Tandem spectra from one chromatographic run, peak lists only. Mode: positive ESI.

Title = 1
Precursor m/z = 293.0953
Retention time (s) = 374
mz | Rel. Int.
----- | -----
57.036 | 20
58.065 | 73
84.046 | 65
101.079 | 10
107.051 | 10
110.076 | 10
118.048 | 10
130.056 | 99
147.081 | 30
152.078 | 10
156.083 | 30
161.100 | 10
163.120 | 10
293.092 | 100
$$$$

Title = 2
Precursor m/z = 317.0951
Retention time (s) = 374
mz | Rel. Int.
----- | -----
84.083 | 63
86.064 | 30
101.111 | 18
114.062 | 18
129.109 | 64
130.085 | 30
147.119 | 38
163.077 | 30
189.057 | 100
204.144 | 63
207.062 | 24
235.067 | 97
253.070 | 34
281.075 | 24
$$$$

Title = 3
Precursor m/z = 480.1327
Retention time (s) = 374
mz | Rel. Int.
----- | -----
56.967 | 5
72.035 | 2
114.056 | 5
116.071 | 7
118.903 | 5
129.103 | 5
140.003 | 5
168.003 | 5
186.012 | 36
235.069 | 5
280.753 | 5
297.049 | 7
315.064 | 58
333.073 | 100
$$$$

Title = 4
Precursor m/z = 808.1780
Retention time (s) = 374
mz | Rel. Int.
----- | -----
80.001 | 3
181.128 | 3
186.020 | 3
250.100 | 13
315.069 | 10
333.083 | 10
459.685 | 7
461.099 | 100
479.126 | 7
557.135 | 7
559.087 | 7
655.121 | 7
673.120 | 10
808.183 | 74
$$$$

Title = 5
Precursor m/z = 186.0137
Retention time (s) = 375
mz | Rel. Int.
----- | -----
55.054 | 20
56.965 | 80
59.065 | 20
67.986 | 40
70.063 | 20
81.049 | 20
84.048 | 20
84.993 | 20
86.099 | 20
96.012 | 60
103.000 | 20
121.997 | 100
122.104 | 20
140.013 | 40
$$$$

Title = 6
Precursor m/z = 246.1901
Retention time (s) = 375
mz | Rel. Int.
----- | -----
56.053 | 2
67.054 | 2
70.069 | 1
72.083 | 2
84.082 | 100
85.065 | 1
86.065 | 3
100.043 | 1
101.109 | 2
129.103 | 3
130.093 | 2
140.005 | 3
186.012 | 2
229.162 | 3
$$$$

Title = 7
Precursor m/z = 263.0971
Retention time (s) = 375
mz | Rel. Int.
----- | -----
43.018 | 3
60.046 | 100
74.024 | 29
84.083 | 9
85.034 | 5
86.034 | 7
87.057 | 5
88.041 | 42
100.043 | 3
102.058 | 31
112.044 | 5
116.038 | 9
130.050 | 7
134.047 | 10
$$$$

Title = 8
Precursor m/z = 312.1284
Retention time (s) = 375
mz | Rel. Int.
----- | -----
58.068 | 68
84.051 | 21
110.072 | 21
130.058 | 21
152.038 | 21
162.083 | 31
183.082 | 63
215.117 | 21
219.080 | 52
237.094 | 21
267.102 | 100
283.879 | 21
294.109 | 52
312.132 | 31
$$$$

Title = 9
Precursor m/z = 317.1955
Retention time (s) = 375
mz | Rel. Int.
----- | -----
44.051 | 19
84.082 | 87
86.062 | 41
101.111 | 19
114.059 | 30
129.104 | 100
130.090 | 63
147.115 | 53
170.033 | 19
186.135 | 22
189.059 | 35
204.138 | 51
235.069 | 27
253.076 | 25
$$$$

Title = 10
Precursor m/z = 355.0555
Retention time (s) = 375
mz | Rel. Int.
----- | -----
70.064 | 7
126.057 | 7
130.047 | 7
131.047 | 10
147.120 | 7
163.054 | 7
189.987 | 13
204.134 | 7
207.993 | 100
226.005 | 7
317.198 | 7
319.030 | 7
320.020 | 7
337.034 | 7
$$$$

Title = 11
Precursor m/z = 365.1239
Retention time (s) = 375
mz | Rel. Int.
----- | -----
58.996 | 16
76.023 | 93
84.047 | 16
116.020 | 16
130.050 | 20
133.048 | 87
142.038 | 16
144.016 | 25
162.024 | 100
179.054 | 86
199.084 | 12
203.059 | 16
207.998 | 12
347.106 | 23
$$$$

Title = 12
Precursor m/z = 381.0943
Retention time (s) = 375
mz | Rel. Int.
----- | -----
43.942 | 12
56.974 | 12
70.068 | 37
76.022 | 25
81.040 | 12
110.069 | 12
130.055 | 25
162.027 | 25
179.054 | 37
182.031 | 25
213.134 | 25
252.004 | 25
305.096 | 37
365.123 | 100
$$$$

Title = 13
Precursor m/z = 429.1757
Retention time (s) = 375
mz | Rel. Int.
----- | -----
110.080 | 2
123.056 | 6
143.031 | 5
209.061 | 2
225.093 | 2
226.079 | 5
238.089 | 4
243.109 | 11
260.036 | 8
292.100 | 5
309.130 | 29
358.135 | 9
412.154 | 4
429.176 | 100
$$$$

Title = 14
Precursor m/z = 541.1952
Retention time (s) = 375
mz | Rel. Int.
----- | -----
66.066 | 7
136.067 | 7
145.823 | 7
218.168 | 7
226.066 | 7
235.127 | 7
283.034 | 7
289.992 | 7
309.143 | 14
329.227 | 7
366.123 | 14
393.011 | 14
429.185 | 35
541.198 | 100
$$$$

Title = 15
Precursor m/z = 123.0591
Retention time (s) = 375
mz | Rel. Int.
----- | -----
40.020 | 5
41.028 | 9
41.910 | 5
42.035 | 78
53.043 | 9
67.043 | 5
75.062 | 5
78.036 | 19
79.047 | 5
79.928 | 5
80.054 | 100
82.058 | 5
94.072 | 5
123.061 | 9
$$$$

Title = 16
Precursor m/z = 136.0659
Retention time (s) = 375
mz | Rel. Int.
----- | -----
41.973 | 3
43.018 | 4
44.056 | 3
65.018 | 8
67.032 | 12
71.096 | 4
80.051 | 8
91.052 | 12
92.027 | 16
93.058 | 4
94.042 | 16
109.052 | 8
119.039 | 100
136.065 | 27
$$$$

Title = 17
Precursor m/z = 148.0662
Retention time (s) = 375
mz | Rel. Int.
----- | -----
41.041 | 10
56.051 | 28
84.047 | 100
85.032 | 1
102.058 | 1
$$$$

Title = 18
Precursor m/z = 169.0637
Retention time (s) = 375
mz | Rel. Int.
----- | -----
56.051 | 29
84.047 | 100
85.029 | 1
96.047 | 2
102.055 | 2
134.065 | 3
152.074 | 1
$$$$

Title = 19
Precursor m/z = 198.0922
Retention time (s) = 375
mz | Rel. Int.
----- | -----
44.050 | 11
54.985 | 23
73.960 | 11
81.045 | 11
95.081 | 23
98.976 | 100
109.023 | 11
120.035 | 11
124.092 | 11
134.071 | 11
138.056 | 34
153.069 | 57
158.926 | 11
163.059 | 11
$$$$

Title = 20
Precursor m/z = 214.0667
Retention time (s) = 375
mz | Rel. Int.
----- | -----
67.061 | 25
70.067 | 100
71.069 | 75
83.065 | 25
95.064 | 25
108.054 | 25
109.098 | 25
110.072 | 25
111.078 | 25
127.035 | 25
151.053 | 25
167.964 | 25
168.112 | 25
197.163 | 25
$$$$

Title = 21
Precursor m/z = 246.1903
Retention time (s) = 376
mz | Rel. Int.
----- | -----
56.053 | 2
67.054 | 2
70.068 | 2
72.084 | 2
84.083 | 100
85.065 | 3
86.062 | 2
102.096 | 2
112.076 | 2
121.995 | 2
129.104 | 4
130.088 | 4
140.008 | 3
147.117 | 2
$$$$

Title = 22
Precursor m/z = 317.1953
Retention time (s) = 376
mz | Rel. Int.
----- | -----
44.051 | 9
70.068 | 12
84.083 | 100
86.062 | 15
101.109 | 9
114.059 | 21
129.108 | 76
130.088 | 33
141.106 | 12
147.114 | 34
186.127 | 36
204.142 | 66
235.073 | 15
253.072 | 12
$$$$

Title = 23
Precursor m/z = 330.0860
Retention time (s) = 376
mz | Rel. Int.
----- | -----
98.022 | 10
152.038 | 27
201.038 | 69
205.067 | 10
237.038 | 21
251.070 | 13
255.045 | 14
256.031 | 25
273.061 | 18
278.086 | 10
285.062 | 100
312.078 | 37
313.062 | 47
330.086 | 79
$$$$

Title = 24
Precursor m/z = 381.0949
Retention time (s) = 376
mz | Rel. Int.
----- | -----
70.064 | 37
110.076 | 37
132.053 | 19
135.072 | 19
187.122 | 37
196.008 | 37
201.036 | 93
276.081 | 37
285.062 | 56
312.060 | 37
313.062 | 56
330.089 | 37
363.034 | 37
381.092 | 100
$$$$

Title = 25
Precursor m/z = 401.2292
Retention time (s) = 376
mz | Rel. Int.
----- | -----
70.067 | 53
84.046 | 21
112.095 | 21
115.089 | 71
116.073 | 75
130.051 | 32
140.086 | 53
199.121 | 21
225.141 | 21
255.153 | 43
268.155 | 32
286.164 | 53
304.171 | 100
383.213 | 53
$$$$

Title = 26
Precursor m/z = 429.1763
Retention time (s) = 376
mz | Rel. Int.
----- | -----
110.020 | 2
123.056 | 8
143.033 | 4
165.068 | 2
220.071 | 4
226.077 | 5
238.084 | 5
243.105 | 14
309.130 | 18
358.134 | 26
401.237 | 4
411.167 | 4
412.142 | 4
429.173 | 100
$$$$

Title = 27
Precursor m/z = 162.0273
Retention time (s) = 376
mz | Rel. Int.
----- | -----
41.031 | 3
43.020 | 61
44.049 | 3
45.060 | 6
55.057 | 3
57.036 | 10
58.069 | 13
59.073 | 10
60.083 | 59
61.029 | 6
84.084 | 6
85.030 | 84
102.093 | 71
103.042 | 100
$$$$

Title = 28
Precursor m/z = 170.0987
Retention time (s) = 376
mz | Rel. Int.
----- | -----
56.051 | 11
68.051 | 11
80.053 | 2
81.048 | 14
82.055 | 2
83.063 | 52
93.047 | 4
95.063 | 11
96.071 | 46
97.080 | 18
107.062 | 2
109.079 | 20
124.090 | 100
125.072 | 4
$$$$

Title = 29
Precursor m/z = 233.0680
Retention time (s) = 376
mz | Rel. Int.
----- | -----
58.052 | 20
58.995 | 60
70.068 | 80
72.082 | 80
76.023 | 100
83.064 | 60
84.051 | 80
86.005 | 20
88.037 | 20
126.167 | 40
141.056 | 40
142.036 | 40
170.031 | 60
187.064 | 100
$$$$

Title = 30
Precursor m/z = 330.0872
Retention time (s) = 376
mz | Rel. Int.
----- | -----
76.023 | 100
84.047 | 47
116.020 | 18
130.053 | 19
142.034 | 11
144.016 | 11
152.034 | 12
162.027 | 43
201.038 | 28
255.045 | 9
285.062 | 39
312.073 | 13
313.062 | 25
330.086 | 28
$$$$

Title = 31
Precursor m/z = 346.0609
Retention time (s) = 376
mz | Rel. Int.
----- | -----
98.985 | 42
152.034 | 34
173.011 | 34
181.030 | 34
197.056 | 25
201.042 | 55
217.003 | 34
225.028 | 25
237.038 | 34
253.007 | 25
285.066 | 76
312.078 | 34
313.057 | 48
330.084 | 100
$$$$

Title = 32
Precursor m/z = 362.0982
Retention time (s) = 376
mz | Rel. Int.
----- | -----
60.081 | 23
71.074 | 15
85.029 | 15
86.099 | 100
104.108 | 38
125.003 | 23
166.072 | 46
184.077 | 38
228.977 | 30
266.104 | 59
266.999 | 38
285.014 | 53
344.097 | 77
362.100 | 38
$$$$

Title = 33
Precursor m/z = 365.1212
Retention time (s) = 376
mz | Rel. Int.
----- | -----
58.996 | 2
76.023 | 7
84.046 | 3
101.052 | 1
116.020 | 2
133.046 | 5
162.027 | 6
179.057 | 4
199.080 | 2
203.063 | 2
236.078 | 2
305.089 | 3
347.112 | 4
365.120 | 100
$$$$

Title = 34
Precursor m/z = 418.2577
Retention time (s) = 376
mz | Rel. Int.
----- | -----
60.045 | 9
147.080 | 5
175.117 | 7
202.125 | 7
227.120 | 32
244.153 | 12
291.149 | 5
298.191 | 5
314.199 | 5
315.226 | 5
326.186 | 5
365.123 | 19
388.248 | 7
418.256 | 100
$$$$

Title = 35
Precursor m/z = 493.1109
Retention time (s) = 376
mz | Rel. Int.
----- | -----
183.011 | 2
217.001 | 4
227.124 | 3
235.116 | 2
271.021 | 2
284.052 | 2
302.050 | 4
312.058 | 2
328.034 | 3
329.030 | 2
346.047 | 100
347.054 | 3
364.060 | 2
418.247 | 4
$$$$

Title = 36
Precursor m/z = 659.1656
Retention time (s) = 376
mz | Rel. Int.
----- | -----
223.019 | 2
302.062 | 1
330.086 | 6
334.051 | 1
335.046 | 1
346.052 | 7
352.070 | 100
467.133 | 1
584.111 | 1
641.142 | 1
659.159 | 7
$$$$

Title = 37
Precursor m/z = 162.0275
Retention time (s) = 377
mz | Rel. Int.
----- | -----
41.040 | 5
42.022 | 5
43.021 | 24
44.052 | 5
45.059 | 10
55.055 | 10
57.035 | 24
58.068 | 19
58.996 | 14
59.907 | 5
60.083 | 66
85.031 | 100
102.094 | 91
103.041 | 58
$$$$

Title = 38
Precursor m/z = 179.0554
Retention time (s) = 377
mz | Rel. Int.
----- | -----
42.986 | 5
57.037 | 5
57.989 | 10
58.995 | 100
70.064 | 5
71.054 | 5
73.013 | 5
76.023 | 83
85.030 | 15
86.993 | 15
88.024 | 10
96.041 | 5
116.021 | 10
122.098 | 10
$$$$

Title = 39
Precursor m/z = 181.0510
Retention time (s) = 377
mz | Rel. Int.
----- | -----
54.986 | 10
56.963 | 1
59.000 | 3
60.975 | 1
71.955 | 8
76.020 | 3
78.017 | 3
79.057 | 1
83.091 | 1
88.021 | 1
98.979 | 100
103.982 | 1
116.986 | 1
166.150 | 3
$$$$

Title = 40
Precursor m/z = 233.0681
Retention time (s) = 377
mz | Rel. Int.
----- | -----
56.052 | 9
58.994 | 37
76.022 | 52
83.064 | 27
84.046 | 100
96.045 | 14
98.010 | 14
98.977 | 18
124.023 | 14
130.051 | 14
141.051 | 23
142.056 | 14
170.087 | 18
187.066 | 23
$$$$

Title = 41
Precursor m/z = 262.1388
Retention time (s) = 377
mz | Rel. Int.
----- | -----
40.027 | 1
42.036 | 1
45.034 | 2
52.042 | 1
57.034 | 4
60.084 | 13
84.082 | 2
85.030 | 100
101.025 | 6
103.041 | 8
142.036 | 2
144.107 | 5
184.978 | 5
262.141 | 5
$$$$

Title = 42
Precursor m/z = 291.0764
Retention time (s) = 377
mz | Rel. Int.
----- | -----
58.070 | 21
59.073 | 11
73.016 | 11
84.046 | 32
85.030 | 27
116.017 | 100
130.055 | 21
142.036 | 67
144.014 | 42
162.033 | 21
187.064 | 16
188.045 | 16
199.064 | 16
245.065 | 27
$$$$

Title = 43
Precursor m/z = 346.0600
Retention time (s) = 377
mz | Rel. Int.
----- | -----
76.024 | 23
78.017 | 82
84.047 | 35
98.989 | 47
118.023 | 23
131.060 | 23
173.016 | 59
181.041 | 35
199.977 | 91
217.007 | 100
227.020 | 59
283.017 | 35
284.049 | 35
329.022 | 35
$$$$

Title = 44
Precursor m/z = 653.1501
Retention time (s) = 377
mz | Rel. Int.
----- | -----
162.025 | 2
179.052 | 15
233.063 | 5
290.100 | 2
291.077 | 2
308.103 | 100
328.044 | 2
346.052 | 72
364.071 | 2
524.092 | 7
601.147 | 2
617.120 | 2
635.135 | 9
653.147 | 60
$$$$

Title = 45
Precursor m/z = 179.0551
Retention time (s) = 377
mz | Rel. Int.
----- | -----
41.980 | 4
43.019 | 4
56.032 | 4
57.988 | 13
58.996 | 92
68.057 | 8
76.024 | 100
86.993 | 13
88.024 | 4
93.049 | 4
95.066 | 8
97.050 | 4
115.063 | 4
116.023 | 8
$$$$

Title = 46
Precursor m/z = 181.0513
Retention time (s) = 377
mz | Rel. Int.
----- | -----
54.986 | 13
58.994 | 3
71.954 | 5
76.022 | 3
76.955 | 2
78.017 | 6
83.083 | 2
84.082 | 2
86.996 | 2
97.002 | 3
98.976 | 100
108.024 | 2
115.008 | 2
116.992 | 2
$$$$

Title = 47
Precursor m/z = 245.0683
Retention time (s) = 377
mz | Rel. Int.
----- | -----
58.996 | 12
62.978 | 4
68.057 | 4
70.068 | 12
79.942 | 4
80.050 | 12
82.031 | 4
84.047 | 20
86.061 | 4
98.976 | 20
108.046 | 8
114.039 | 68
116.024 | 8
142.038 | 100
$$$$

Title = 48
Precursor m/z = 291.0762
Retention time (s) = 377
mz | Rel. Int.
----- | -----
58.065 | 31
59.068 | 14
73.011 | 10
80.052 | 14
86.992 | 19
88.025 | 14
116.021 | 100
130.053 | 29
142.039 | 69
144.016 | 19
162.027 | 14
199.056 | 14
245.067 | 36
291.077 | 19
$$$$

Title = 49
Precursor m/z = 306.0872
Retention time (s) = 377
mz | Rel. Int.
----- | -----
76.040 | 43
84.048 | 25
85.043 | 31
92.017 | 19
113.037 | 15
129.069 | 16
130.051 | 100
131.045 | 38
140.020 | 26
177.039 | 65
181.066 | 16
185.039 | 17
186.029 | 49
243.052 | 32
$$$$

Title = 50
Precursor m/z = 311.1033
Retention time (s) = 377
mz | Rel. Int.
----- | -----
60.992 | 20
76.023 | 39
77.026 | 16
78.020 | 100
79.021 | 37
84.046 | 46
85.052 | 22
118.014 | 23
119.019 | 12
130.058 | 13
131.057 | 22
146.013 | 16
164.026 | 24
165.023 | 23
$$$$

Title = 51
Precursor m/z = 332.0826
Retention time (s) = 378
mz | Rel. Int.
----- | -----
78.017 | 13
84.048 | 8
86.099 | 14
104.111 | 100
123.058 | 13
125.008 | 8
136.069 | 8
152.039 | 8
184.081 | 22
203.037 | 22
251.072 | 10
287.065 | 24
315.066 | 13
332.086 | 38
$$$$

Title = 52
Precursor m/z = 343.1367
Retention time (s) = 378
mz | Rel. Int.
----- | -----
61.030 | 20
70.071 | 20
85.031 | 80
87.022 | 20
91.040 | 100
104.108 | 60
127.043 | 60
145.058 | 40
150.107 | 40
215.148 | 40
246.127 | 40
277.056 | 40
287.063 | 60
341.094 | 40
$$$$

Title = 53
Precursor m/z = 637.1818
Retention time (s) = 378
mz | Rel. Int.
----- | -----
162.027 | 1
179.053 | 13
201.040 | 1
233.063 | 3
308.103 | 58
330.089 | 100
619.160 | 1
$$$$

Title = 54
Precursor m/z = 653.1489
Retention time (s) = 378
mz | Rel. Int.
----- | -----
290.090 | 2
308.108 | 2
311.102 | 2
328.026 | 3
330.089 | 22
346.052 | 99
364.063 | 2
524.092 | 8
601.158 | 2
617.123 | 2
619.164 | 2
635.142 | 19
637.155 | 4
653.154 | 100
$$$$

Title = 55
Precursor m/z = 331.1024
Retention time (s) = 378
mz | Rel. Int.
----- | -----
98.022 | 16
98.986 | 33
152.038 | 27
153.043 | 22
156.086 | 16
201.036 | 59
202.043 | 55
238.041 | 16
240.075 | 27
255.057 | 16
256.050 | 27
286.069 | 100
313.084 | 54
314.060 | 57
$$$$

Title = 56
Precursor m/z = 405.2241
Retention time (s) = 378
mz | Rel. Int.
----- | -----
70.065 | 38
74.062 | 39
112.093 | 8
158.100 | 12
175.123 | 41
179.054 | 17
213.094 | 17
233.069 | 9
245.136 | 13
259.151 | 32
308.096 | 30
352.181 | 9
387.210 | 12
405.227 | 100
$$$$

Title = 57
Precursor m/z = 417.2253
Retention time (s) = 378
mz | Rel. Int.
----- | -----
46.066 | 14
70.065 | 13
88.042 | 4
115.091 | 8
116.074 | 6
133.108 | 4
141.113 | 4
158.096 | 13
203.160 | 26
231.104 | 5
273.128 | 10
330.138 | 8
405.224 | 7
417.228 | 100
$$$$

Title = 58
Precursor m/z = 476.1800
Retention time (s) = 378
mz | Rel. Int.
----- | -----
70.031 | 4
74.025 | 18
85.032 | 4
88.042 | 15
90.894 | 4
91.041 | 10
99.048 | 4
115.039 | 4
116.039 | 10
127.048 | 4
134.047 | 100
145.057 | 17
163.065 | 29
417.225 | 10
$$$$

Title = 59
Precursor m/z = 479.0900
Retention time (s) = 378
mz | Rel. Int.
----- | -----
63.993 | 1
134.052 | 2
144.109 | 2
163.065 | 5
217.001 | 2
235.119 | 2
256.063 | 2
271.019 | 4
302.057 | 5
307.137 | 2
312.060 | 5
328.039 | 4
329.018 | 2
346.057 | 100
$$$$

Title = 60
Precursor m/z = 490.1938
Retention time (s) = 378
mz | Rel. Int.
----- | -----
54.986 | 2
56.041 | 2
84.047 | 6
102.062 | 4
129.909 | 2
130.055 | 20
131.063 | 4
133.079 | 2
147.080 | 4
148.066 | 100
163.059 | 2
178.028 | 2
281.250 | 2
346.055 | 10
$$$$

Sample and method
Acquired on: ABI Sciex 6600 TripleTOF
Study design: Untargeted metabolomics of MCF-7 breast cancer cells comparing control cells with YEATS4 knockdown cells. The study tests how this histone crotonylation reader affects fatty acid metabolism. Pooled QC samples were also run.
Preparation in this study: Cells extracted with acetonitrile:methanol:water 2:2:1 with labeled internal standards, homogenized, sonicated, dried, reconstituted in 50% acetonitrile; HILIC (BEH Amide) UPLC with TripleTOF 6600 IDA, positive mode.
Run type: pooled QC
Run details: sample source: MCF-7 cell; chromatography: Reversed phase; ACQUITY UPLC BEH Amide (100 x 2.1mm,1.7um); material: Breast cancer cells
Title: Untargeted metabolomic profile in control and YEATS4 knockdown MCF-7 cells
